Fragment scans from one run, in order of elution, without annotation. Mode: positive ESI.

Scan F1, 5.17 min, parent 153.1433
strong (>30%): 153.143
medium (5-30%): 84.076 93.063 109.074 111.061 116.975

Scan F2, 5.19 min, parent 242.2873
strong (>30%): 242.288
medium (5-30%): 85.112 95.014 113.021 127.009 129.053 130.054 133.030 145.053 146.043 147.041 184.093 201.082 223.169 225.134
weak (<5%): 129.008

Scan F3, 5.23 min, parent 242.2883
strong (>30%): 242.287
medium (5-30%): 111.046 113.022 127.924 129.051 131.050 145.049 147.046 185.108 194.240 223.086 223.164

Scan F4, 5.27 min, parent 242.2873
strong (>30%): 129.053 242.285
medium (5-30%): 95.013 98.101 107.063 115.019 127.035 131.029 147.104 149.091 205.105 207.090 223.162 224.161

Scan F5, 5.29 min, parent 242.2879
strong (>30%): 129.049 242.289
medium (5-30%): 90.982 93.062 95.012 99.051 107.079 113.023 114.029 147.045 174.092 197.092 221.154 223.178 224.165

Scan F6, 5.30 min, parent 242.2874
strong (>30%): 242.288
medium (5-30%): 77.012 85.096 95.011 113.021 115.017 129.056 133.020 145.049 147.042 216.061
weak (<5%): 207.129

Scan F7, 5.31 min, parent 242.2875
strong (>30%): 242.285
medium (5-30%): 77.012 96.997 102.048 113.024 115.021 115.037 129.028 129.048 130.058 131.039 145.047 227.144

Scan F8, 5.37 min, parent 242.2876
strong (>30%): 129.051 242.288
medium (5-30%): 77.015 82.057 111.043 113.017 131.035 145.049 154.075 219.098

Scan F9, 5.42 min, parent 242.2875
strong (>30%): 129.053 242.288
medium (5-30%): 85.108 95.012 100.026 100.118 111.035 112.044 113.024 131.028 145.068 147.043 149.100 167.068 205.120 223.158

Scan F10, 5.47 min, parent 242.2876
strong (>30%): 242.288
medium (5-30%): 96.021 111.045 113.012 115.016 117.986 129.050 131.035 145.046 147.028 207.137
weak (<5%): 142.067

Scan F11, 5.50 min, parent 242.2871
strong (>30%): 129.053 242.287
medium (5-30%): 77.013 84.034 85.110 86.112 95.026 102.097 111.044 145.048
weak (<5%): 112.041 113.022 131.031

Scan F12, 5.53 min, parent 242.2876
strong (>30%): 242.288
medium (5-30%): 85.110 95.027 113.022 127.038 129.052 130.050 134.084 145.043 147.041 160.093 163.073 200.133 202.045 216.121 223.160
weak (<5%): 225.117

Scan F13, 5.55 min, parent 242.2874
strong (>30%): 129.055 242.289
medium (5-30%): 79.029 80.029 111.047 113.024 114.960 115.021 123.041 133.028 145.044 162.074 165.085 185.028 217.946
weak (<5%): 77.012 133.986 143.068 147.040

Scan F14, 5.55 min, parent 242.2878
strong (>30%): 129.053 242.286
medium (5-30%): 93.081 111.043 113.022 115.017 122.088 145.048 160.095 184.099 188.146 221.147
weak (<5%): 82.073 85.104 147.040

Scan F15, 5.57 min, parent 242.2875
strong (>30%): 129.052 242.286
medium (5-30%): 82.059 102.045 113.022 115.020 119.032 130.056 133.027 145.029 223.165
weak (<5%): 111.042 145.045 147.045

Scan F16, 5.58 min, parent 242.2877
strong (>30%): 113.023 129.051 242.289
medium (5-30%): 84.936 85.111 109.062 111.041 112.043 114.024 127.039 133.027 160.094 171.102 174.110 193.080 223.158
weak (<5%): 147.045

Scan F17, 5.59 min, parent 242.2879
strong (>30%): 129.053 242.287
medium (5-30%): 95.011 111.048 113.022 130.062 131.033 147.044 181.083 223.162 230.199
weak (<5%): 84.034 147.162

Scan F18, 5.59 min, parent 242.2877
strong (>30%): 129.055 145.050 242.286
medium (5-30%): 75.034 107.068 111.041 113.020 131.019 133.026 133.081 134.026 147.044 153.072
weak (<5%): 223.152

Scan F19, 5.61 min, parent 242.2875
strong (>30%): 242.287
medium (5-30%): 129.055 131.032 138.123 145.048
weak (<5%): 112.045 135.926 148.055 181.083 197.026

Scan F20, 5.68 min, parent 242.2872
strong (>30%): 242.287
medium (5-30%): 105.078 113.021 114.024 124.090 129.051 133.028 198.233
weak (<5%): 84.032 95.009 130.055 145.048 147.046 224.160

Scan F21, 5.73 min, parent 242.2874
strong (>30%): 242.289
medium (5-30%): 84.060 95.023 96.015 113.023 115.017 127.036 129.053 146.051 156.068 160.837 179.070 181.090 186.074 223.173
weak (<5%): 111.041 240.729

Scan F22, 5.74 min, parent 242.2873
strong (>30%): 113.023 129.053 242.285
medium (5-30%): 77.012 85.108 93.043 100.026 109.082 111.040 129.027 130.037 131.028 140.039 144.059 173.123 181.076
weak (<5%): 130.056 193.076 208.139

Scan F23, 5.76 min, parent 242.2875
strong (>30%): 129.053 145.046 242.290
medium (5-30%): 79.029 83.088 85.109 108.114 110.046 111.042 113.014 130.054 131.029 133.021 140.164 147.025 147.039 161.054 197.105 223.159

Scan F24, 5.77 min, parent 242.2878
strong (>30%): 85.110 129.054 242.290
medium (5-30%): 79.012 95.015 111.042 113.020 114.018 120.032 130.058 143.073 145.043 147.043 157.069 169.086 182.103 223.177 227.150
weak (<5%): 131.057

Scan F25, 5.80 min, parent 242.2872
strong (>30%): 242.288
medium (5-30%): 77.014 81.040 113.024 129.053 134.079 147.045 158.046 198.871 203.108 223.159 226.151
weak (<5%): 130.055 136.147 145.046 146.046 224.168

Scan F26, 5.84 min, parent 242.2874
strong (>30%): 129.051 242.288
medium (5-30%): 85.109 87.077 95.012 96.011 111.017 113.025 115.019 128.038 130.058 145.048 147.044 161.110 162.095 209.014 221.115 227.110

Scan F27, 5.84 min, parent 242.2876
strong (>30%): 129.053 242.287
medium (5-30%): 77.013 95.019 111.049 145.044 159.093 200.205 225.142
weak (<5%): 85.108 96.025 113.023 113.105 115.042 118.042 165.005

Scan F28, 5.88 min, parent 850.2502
strong (>30%): 91.063 167.061 225.048 285.013 299.065 359.028
medium (5-30%): 97.108 223.064 224.065 281.051 299.937 300.063 301.057 304.029 341.024 355.070 356.074 357.069 371.108 429.089 549.517 807.999

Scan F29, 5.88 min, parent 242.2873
strong (>30%): 242.286
medium (5-30%): 86.110 91.026 93.077 95.012 111.043 113.025 127.042 128.045 129.053 130.054 140.990 147.038 152.150 174.007 205.112
weak (<5%): 207.112

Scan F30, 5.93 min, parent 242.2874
strong (>30%): 242.288
medium (5-30%): 85.110 95.019 113.021 127.041 129.057 138.078 145.044 147.042 163.107

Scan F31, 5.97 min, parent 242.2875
strong (>30%): 129.054 242.288
medium (5-30%): 95.024 113.024 119.031 131.040 147.040 197.087 206.122 207.137
weak (<5%): 111.041 145.047 146.048 170.100

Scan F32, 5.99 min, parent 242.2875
strong (>30%): 242.288
medium (5-30%): 95.014 101.030 113.015 127.023 129.055 131.032

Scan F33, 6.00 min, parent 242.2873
strong (>30%): 242.286
medium (5-30%): 85.111 95.056 113.022 128.031 129.051 145.049 168.165 175.105
weak (<5%): 115.017 130.053 209.098

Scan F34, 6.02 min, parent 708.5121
strong (>30%): 327.080 383.144 439.206 495.263 496.269 607.391 608.396 663.446
medium (5-30%): 251.052 254.999 307.109 325.121 328.074 384.157 440.206 497.270 551.248 551.322 552.336 553.353 664.443 708.505

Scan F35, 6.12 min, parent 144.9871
strong (>30%): 121.970
medium (5-30%): 90.940 100.116 131.967
weak (<5%): 103.965 116.980 123.970 133.959

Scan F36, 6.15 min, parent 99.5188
strong (>30%): 88.010 97.015
medium (5-30%): 76.940 83.057 94.934 98.011

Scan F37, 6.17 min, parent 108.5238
strong (>30%): 97.016 106.023
medium (5-30%): 84.011 88.009 89.015 93.015 106.001 107.022

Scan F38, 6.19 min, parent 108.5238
strong (>30%): 97.017 98.014 106.021
medium (5-30%): 74.944 84.009 88.011 92.955 93.014 96.022 101.958 102.952 106.000 107.021

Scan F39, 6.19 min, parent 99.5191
strong (>30%): 97.017 98.015
medium (5-30%): 75.955 76.935 77.019 79.007 88.011 89.009 92.954

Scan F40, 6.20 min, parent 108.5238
strong (>30%): 93.015 97.016 106.022
medium (5-30%): 79.007 79.025 83.971 84.009 84.953 87.012 88.012 94.950 96.019 97.048 101.956 102.952 107.021

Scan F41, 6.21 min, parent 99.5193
strong (>30%): 88.010 97.016
medium (5-30%): 74.945 75.954 79.007 88.029 88.125 89.003 93.962 98.015

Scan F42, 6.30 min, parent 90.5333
strong (>30%): 86.025 88.012 88.031
medium (5-30%): 85.970

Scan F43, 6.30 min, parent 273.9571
strong (>30%): 84.966 158.936
medium (5-30%): 82.984 102.978 120.987 130.937 154.931 176.904 176.941 182.931 190.971 194.953 204.193 212.925 212.964 214.921 230.950 232.880 246.079 250.939 252.967 263.904

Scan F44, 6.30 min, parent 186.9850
strong (>30%): 118.973
medium (5-30%): 74.983 77.942 84.968 85.955 85.972 93.961 94.971 96.994 100.975 102.977 104.958 116.980 117.967 117.985 119.973 128.967 132.988 139.995 141.984 145.958 170.967

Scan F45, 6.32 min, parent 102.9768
strong (>30%): 88.030 97.035
medium (5-30%): 74.983 77.019 79.026 84.964 86.016 86.028 90.027 91.036 98.036 99.033 100.014
weak (<5%): 92.951

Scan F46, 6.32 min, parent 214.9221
strong (>30%): 84.967 102.974 130.937 176.943
medium (5-30%): 85.970 92.909 92.954 106.965 128.930 138.982 140.924 148.937 148.956 151.961 156.894 158.931 166.960 182.943 192.917 194.956 210.897 210.926

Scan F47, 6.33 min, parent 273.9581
strong (>30%): 84.967 158.936
medium (5-30%): 95.096 102.964 120.989 132.941 140.916 168.986 176.943 185.931 189.928 198.944 204.944 210.926 217.081 230.269 232.150 232.932 234.859 248.944 250.941 264.868

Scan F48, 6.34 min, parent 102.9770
strong (>30%): 79.024 88.030 97.036
medium (5-30%): 74.983 77.026 84.966
weak (<5%): 86.030 86.079 98.034 102.974

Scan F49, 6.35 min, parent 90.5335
strong (>30%): 76.523 85.528
medium (5-30%): 79.027 82.340 84.510 88.030
weak (<5%): 77.334 86.155

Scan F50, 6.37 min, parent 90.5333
strong (>30%): 79.026 86.025 86.090 87.011 88.011 88.031
medium (5-30%): 86.993

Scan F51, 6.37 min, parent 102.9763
strong (>30%): 88.031 97.035
medium (5-30%): 74.983 77.027 79.025 80.024 86.031 89.026
weak (<5%): 84.967

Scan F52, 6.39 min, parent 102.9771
strong (>30%): 88.031 97.035
medium (5-30%): 77.028 77.045 79.027 84.967 86.027 99.021
weak (<5%): 74.981 75.954

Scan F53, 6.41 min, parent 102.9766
strong (>30%): 88.030 97.035
medium (5-30%): 74.945 77.025 78.929 84.870 84.965 86.028 97.000 98.037 102.976
weak (<5%): 80.008 80.040 85.970

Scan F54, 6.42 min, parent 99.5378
strong (>30%): 87.012 88.013 96.017 97.016 98.015
medium (5-30%): 76.941 77.025 80.979 83.019 86.026 86.937 88.030 89.012 90.953 92.956 93.010 94.953

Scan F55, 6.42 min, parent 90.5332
strong (>30%): 88.030
medium (5-30%): 77.025 79.008 79.026 81.949 84.011 86.023

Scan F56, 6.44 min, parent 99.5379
strong (>30%): 87.013 88.008 96.017 97.016
medium (5-30%): 79.028 86.011 86.025 88.030 90.955 93.964 94.949 95.958 96.046 97.033 98.011

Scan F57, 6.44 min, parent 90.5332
strong (>30%): 88.031
medium (5-30%): 77.012 86.025

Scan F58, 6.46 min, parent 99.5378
strong (>30%): 87.011 97.017
medium (5-30%): 84.010 86.027 88.010 90.952 92.959 93.017 93.954 94.946 96.014 98.014
weak (<5%): 84.954

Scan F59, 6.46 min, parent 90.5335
strong (>30%): 85.010 87.012 88.030
medium (5-30%): 79.026 86.030

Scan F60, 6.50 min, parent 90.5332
strong (>30%): 78.005 79.025 86.027 88.012 88.027
medium (5-30%): 87.015

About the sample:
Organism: Mus musculus
Acquired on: impact
Time: 8 weeks post-infection
Extract: aqueous (50% methanol)
Treatment: uninfected control
Material: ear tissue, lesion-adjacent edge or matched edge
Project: Leishmania major ear infection Apr 2017
Keywords: cutaneous leishmaniasis, ear
